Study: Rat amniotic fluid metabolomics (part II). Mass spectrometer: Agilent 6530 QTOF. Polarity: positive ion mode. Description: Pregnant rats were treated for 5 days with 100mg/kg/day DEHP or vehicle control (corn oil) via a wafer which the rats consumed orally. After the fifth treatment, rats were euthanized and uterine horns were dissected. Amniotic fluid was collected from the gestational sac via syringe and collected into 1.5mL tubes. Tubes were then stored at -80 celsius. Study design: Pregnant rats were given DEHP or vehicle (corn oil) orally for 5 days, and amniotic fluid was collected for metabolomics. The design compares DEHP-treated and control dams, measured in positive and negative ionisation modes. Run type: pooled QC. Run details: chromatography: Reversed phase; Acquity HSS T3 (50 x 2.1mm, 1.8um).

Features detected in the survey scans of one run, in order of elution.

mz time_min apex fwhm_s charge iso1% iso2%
813.912 26.14 3.0e3 6 - - -
215.010 26.14 2.1e3 8 - - -
157.093 26.14 2.1e3 28 - - -
665.686 26.15 8.3e3 7 1 48 17
176.967 26.15 8.3e3 28 - - -
906.013 26.15 4.7e3 28 - - -
426.409 26.15 3.5e3 8 2 57 -
155.136 26.15 2.2e3 28 - - -
159.992 26.16 3.9e3 28 - - -
323.285 26.16 2.0e3 17 - - -
173.975 26.17 4.1e3 28 - - -
309.260 26.17 2.8e3 14 - - -
143.033 26.17 2.6e3 8 - - -
159.004 26.17 2.7e3 28 - - -
309.264 26.17 2.3e3 5 - - -
206.009 26.17 2.0e3 28 - - -
904.000 26.18 6.8e3 29 1 63 -
943.008 26.18 5.1e3 17 - - -
669.734 26.18 3.3e3 23 1 52 -
928.011 26.18 2.4e3 24 - - -
671.750 26.19 7.0e3 28 1 51 -
155.012 26.19 4.9e3 28 - - -
272.988 26.19 3.5e3 25 - - -
122.977 26.19 2.8e3 265 - - -
881.988 26.19 2.6e3 27 - - -
211.956 26.20 5.0e3 28 - - -
138.976 26.20 4.1e3 27 - - -
360.393 26.21 3.5e3 25 - - -
336.285 26.21 2.3e3 19 - - -
128.983 26.21 2.0e3 5 - - -
369.424 26.22 6.6e3 18 1 32 -
133.934 26.23 7.5e3 26 - - -
159.006 26.23 2.4e3 9 - - -
922.276 26.24 8.0e3 27 - - -
178.964 26.25 2.6e3 27 - - -
304.314 26.25 2.4e3 13 - - -
319.004 26.25 2.0e3 14 1 34 -
185.127 26.26 4.7e3 26 - - -
135.930 26.27 5.4e3 28 - - -
295.240 26.27 2.8e3 8 - - -
305.070 26.27 2.4e3 11 - - -
879.993 26.27 2.4e3 28 - - -
136.066 26.27 2.0e3 20 - - -
901.983 26.27 2.0e3 28 - - -
305.000 26.27 1.9e3 7 - - -
144.070 26.28 2.9e3 5 - - -
191.039 26.28 1.9e3 24 - - -
141.968 26.29 7.1e3 28 - - -
156.994 26.29 3.6e3 28 - - -
128.979 26.29 2.1e3 25 - - -
147.962 26.32 3.7e3 26 - - -
92.468 26.32 3.3e3 28 - - -
290.979 26.32 2.0e3 13 - - -
917.987 26.33 1.0e4 30 - - -
144.983 26.34 4.3e3 28 - - -
943.034 26.34 4.0e3 11 - - -
98.957 26.34 3.8e3 28 - - -
923.012 26.34 3.3e3 56 - - -
146.963 26.35 2.1e3 14 - - -
809.877 26.36 1.0e4 6 1 55 18
455.390 26.36 2.9e3 8 2 54 -
117.957 26.36 2.5e3 41 - - -
188.003 26.36 2.4e3 7 - - -
178.966 26.37 2.3e3 5 - - -
85.956 26.37 2.2e3 28 - - -
935.996 26.37 1.9e3 19 - - -
918.991 26.37 6.3e3 27 - - -
127.958 26.38 8.5e3 15 - - -
127.981 26.38 5.7e3 9 - - -
642.695 26.38 3.9e3 7 1 29 -
895.986 26.38 1.9e3 23 - - -
641.678 26.39 8.2e3 7 - - -
167.076 26.39 5.3e3 15 1 12 -
693.733 26.40 2.0e3 16 - - -
152.955 26.42 3.3e3 28 - - -
305.069 26.42 2.1e3 12 - - -
691.711 26.42 5.9e3 8 1 52 -
667.702 26.42 3.4e3 10 - - -
737.778 26.43 2.9e3 18 - - -
88.946 26.44 3.4e3 28 - - -
899.970 26.46 1.9e3 17 - - -
893.977 26.47 7.8e3 26 1 59 -
898.902 26.47 2.0e3 6 - - -
436.398 26.47 3.3e3 5 2 49 -
836.393 26.47 2.4e3 3 - - -
101.961 26.48 8.3e3 28 - - -
435.400 26.48 5.4e3 5 2 59 -
904.991 26.48 3.3e3 3 - - -
832.888 26.48 2.7e3 5 2 97 -
64.006 26.48 2.7e3 28 - - -
812.845 26.48 2.5e3 5 - - -
791.839 26.48 2.2e3 14 1 68 -
463.386 26.48 2.1e3 3 2 67 -
468.401 26.49 4.1e3 7 2 56 -
897.897 26.49 4.0e3 6 - - -
910.978 26.49 2.0e3 3 1 63 -
968.021 26.50 3.5e3 23 1 73 -
887.867 26.50 2.5e3 5 1 66 -
895.953 26.50 2.5e3 4 - - -
888.871 26.50 1.9e3 4 - - -
